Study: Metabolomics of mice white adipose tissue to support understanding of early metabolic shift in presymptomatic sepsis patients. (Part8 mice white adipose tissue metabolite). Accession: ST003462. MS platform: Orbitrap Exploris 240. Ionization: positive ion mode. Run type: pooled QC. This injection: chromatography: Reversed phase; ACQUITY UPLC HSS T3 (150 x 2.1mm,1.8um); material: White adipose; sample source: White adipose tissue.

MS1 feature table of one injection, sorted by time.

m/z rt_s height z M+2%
109.092 331 2.7e5 - -
446.182 331 2.1e5 - -
582.012 331 2.0e5 3 -
113.087 331 2.0e5 - -
155.097 331 1.6e5 - -
291.064 331 1.5e5 - -
315.064 331 1.5e5 - -
110.098 331 1.4e5 - -
423.167 331 1.4e5 - -
112.081 331 1.2e5 - -
333.300 331 1.1e5 - -
159.013 331 1.1e5 - -
305.079 331 7.6e4 - -
126.118 332 8.4e5 - -
643.275 332 7.3e5 1 -
243.097 332 6.9e5 - -
507.169 332 6.3e5 - -
745.432 332 3.7e5 - -
664.172 332 3.7e5 - -
470.146 332 2.7e5 - -
595.288 332 2.3e5 - -
195.112 332 2.2e5 - -
129.128 332 2.1e5 - -
664.249 332 2.0e5 - -
642.268 332 1.9e5 - -
258.089 332 1.6e5 - -
685.644 332 1.5e5 - -
81.033 332 1.5e5 - -
665.255 332 1.4e5 - -
816.401 332 1.4e5 - -
273.055 332 1.3e5 - -
215.139 332 1.3e5 - -
685.393 332 1.2e5 - -
205.988 332 8.9e4 - -
968.159 332 8.7e4 - -
218.100 332 8.7e4 - -
98.099 332 7.9e4 - -
359.240 333 8.1e5 1 -
221.095 333 2.8e5 - -
172.124 333 2.6e5 - -
281.053 333 2.6e5 - -
360.214 333 2.3e5 - -
567.877 333 1.6e5 2 -
225.196 333 1.6e5 - -
117.055 333 1.5e5 - -
419.316 333 1.1e5 - -
296.043 333 8.0e4 - -
408.178 333 8.3e4 - -
373.281 334 7.8e5 1 -
209.102 334 4.4e5 - -
233.150 334 3.6e5 - -
227.139 334 1.7e5 - -
163.096 334 1.3e5 - -
421.256 334 1.3e5 - -
171.113 334 1.3e5 - -
418.266 334 1.3e5 - -
231.084 334 1.2e5 - -
191.091 334 8.6e4 - -
188.068 334 5.6e5 - -
149.060 334 4.9e5 - -
266.011 334 4.2e5 - -
131.049 334 3.2e5 - -
399.193 334 2.8e5 - -
208.133 334 2.3e5 1 -
487.257 334 2.1e5 2 -
604.665 334 1.6e5 - -
453.500 334 1.6e5 - -
103.054 334 1.4e5 - -
349.154 334 1.2e5 - -
184.170 334 1.2e5 - -
188.092 334 7.5e4 - -
373.257 335 1.3e5 - -
775.646 335 8.8e4 - -
249.127 336 6.6e5 - -
384.772 336 5.6e5 2 -
389.251 336 2.9e5 1 -
418.753 336 2.8e5 2 -
361.245 336 8.1e4 - -
524.265 336 7.3e4 - -
300.217 337 3.9e5 - -
221.170 337 3.5e5 - -
417.246 337 1.4e5 - -
542.330 337 1.2e5 - -
545.306 337 3.3e5 3 -
222.149 337 2.4e5 1 -
380.709 337 1.2e5 - -
260.160 338 3.0e5 - -
480.257 338 2.9e5 - -
203.139 339 1.3e5 - -
264.159 339 1.2e5 - -
263.889 339 1.2e5 - -
467.348 339 1.1e5 - -
290.171 339 9.3e4 - -
234.177 339 8.2e4 - -
253.118 339 6.1e5 - -
295.129 339 5.2e5 - -
275.100 339 9.3e4 - -
136.076 339 7.5e4 - -
785.452 340 2.5e5 - -
785.286 340 1.8e5 3 -
